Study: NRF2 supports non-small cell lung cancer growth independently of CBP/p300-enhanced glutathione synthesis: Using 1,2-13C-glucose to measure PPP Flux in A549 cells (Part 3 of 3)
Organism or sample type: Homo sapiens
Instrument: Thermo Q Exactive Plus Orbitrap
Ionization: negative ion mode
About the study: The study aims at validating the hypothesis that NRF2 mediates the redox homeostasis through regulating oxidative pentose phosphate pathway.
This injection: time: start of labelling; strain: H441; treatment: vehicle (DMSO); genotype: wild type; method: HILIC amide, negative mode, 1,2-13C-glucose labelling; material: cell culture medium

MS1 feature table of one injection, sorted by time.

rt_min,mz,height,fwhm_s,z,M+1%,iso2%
2.16,174.963,5.5e5,2,1,13,42
2.16,220.970,4.6e5,9,-,-,-
2.16,275.036,4.5e5,3,-,-,-
2.16,398.104,3.4e5,3,1,25,40
2.16,164.839,3.0e5,3,-,-,-
2.16,105.969,2.7e5,2,-,-,-
2.16,238.913,2.4e5,2,-,-,-
2.16,254.938,2.3e5,9,-,-,-
2.16,173.828,2.2e5,11,-,-,-
2.16,134.944,1.6e5,4,-,-,-
2.16,197.957,1.6e5,5,-,-,-
2.16,204.825,1.5e5,3,-,-,-
2.16,277.033,1.5e5,3,-,-,-
2.16,159.844,1.4e5,3,-,-,-
2.16,173.967,1.3e5,2,-,-,-
2.16,197.807,1.3e5,6,-,-,-
2.16,166.983,1.2e5,4,-,-,-
2.16,202.828,1.0e5,3,-,-,-
2.16,105.988,8.9e4,22,-,-,-
2.16,295.085,8.6e4,4,-,-,-
2.16,159.029,8.5e4,4,-,-,-
2.16,357.078,8.3e4,4,-,-,-
2.16,262.784,8.2e4,3,-,-,-
2.16,190.970,8.2e4,12,-,-,-
2.16,372.107,7.3e4,2,-,-,-
2.16,221.970,7.2e4,8,-,-,-
2.17,135.970,1.2e6,5,-,-,-
2.17,192.033,4.7e5,4,-,-,-
2.17,159.905,3.0e5,2,-,-,-
2.17,300.067,2.8e5,2,-,-,-
2.17,321.023,2.4e5,6,-,-,-
2.17,280.938,1.5e5,3,-,-,-
2.17,373.102,1.2e5,2,-,-,-
2.17,346.118,1.1e5,1,-,-,-
2.17,278.758,1.0e5,2,-,-,-
2.17,301.081,1.0e5,2,-,-,-
2.17,469.141,8.7e4,2,-,-,-
2.17,264.781,8.2e4,3,-,-,-
2.17,158.039,7.7e4,2,-,-,-
2.17,121.051,7.6e4,7,-,-,-
2.17,201.076,7.4e4,5,-,-,-
2.17,247.041,7.2e4,3,-,-,-
2.17,130.991,1.4e6,4,-,-,-
2.17,173.003,8.7e5,12,-,-,-
2.17,162.842,3.0e5,4,-,-,-
2.17,112.014,2.4e5,7,-,-,-
2.17,243.027,2.4e5,8,-,-,-
2.17,278.975,2.0e5,10,-,-,-
2.17,342.078,2.0e5,2,-,-,-
2.17,196.903,1.8e5,5,-,-,-
2.17,122.975,1.6e5,5,-,-,-
2.17,186.924,1.6e5,2,-,-,-
2.17,327.067,1.6e5,5,-,-,-
2.17,125.899,1.5e5,2,-,-,-
2.17,144.040,1.4e5,3,-,-,-
2.17,216.027,1.4e5,3,-,-,-
2.17,137.985,1.3e5,4,-,-,-
2.17,268.801,9.4e4,2,-,-,-
2.17,314.083,9.4e4,2,-,-,-
2.17,329.064,7.7e4,4,-,-,-
2.17,127.025,7.1e4,3,-,-,-
2.18,190.036,7.5e5,3,-,-,-
2.18,119.946,7.0e5,11,-,-,-
2.18,195.905,6.9e5,5,1,9,-
2.18,305.010,6.7e5,11,1,8,-
2.18,121.943,2.5e5,7,-,-,-
2.18,187.046,2.3e5,2,-,-,-
2.18,181.061,2.3e5,2,-,-,-
2.18,258.046,2.2e5,9,-,-,-
2.18,241.030,2.1e5,12,-,-,-
2.18,293.176,1.9e5,5,-,-,-
2.18,259.050,1.8e5,2,-,-,-
2.18,243.046,1.7e5,12,-,-,-
2.18,201.036,1.5e5,2,-,-,-
2.18,273.057,1.5e5,10,-,-,-
2.18,277.096,1.3e5,2,-,-,-
2.18,329.153,1.2e5,2,-,-,-
2.18,242.103,9.7e4,2,-,-,-
2.18,242.176,9.6e4,17,-,-,-
2.18,199.000,8.7e4,4,-,-,-
2.18,304.107,7.8e4,2,-,-,-
2.18,265.038,7.6e4,1,-,-,-
2.18,286.772,7.4e4,2,-,-,-
2.18,155.070,7.2e4,6,-,-,-
2.18,310.036,7.5e5,3,1,26,-
2.18,134.897,3.0e5,2,-,-,-
2.18,217.011,2.1e5,5,-,-,-
2.18,169.876,1.9e5,1,-,-,-
2.18,357.240,1.4e5,2,-,-,-
2.18,245.034,1.3e5,4,-,-,-
2.18,161.841,1.3e5,3,-,-,-
2.18,208.072,9.5e4,4,-,-,-
2.18,186.076,8.4e4,3,-,-,-
2.18,393.216,8.0e4,2,-,-,-
2.18,191.049,6.1e5,2,1,10,-
2.18,277.007,7.5e4,3,-,-,-
2.18,420.235,7.4e4,1,-,-,-
2.19,257.819,1.0e5,2,-,-,-
2.19,309.171,8.9e4,3,-,-,-
2.19,213.879,1.8e5,2,-,-,-
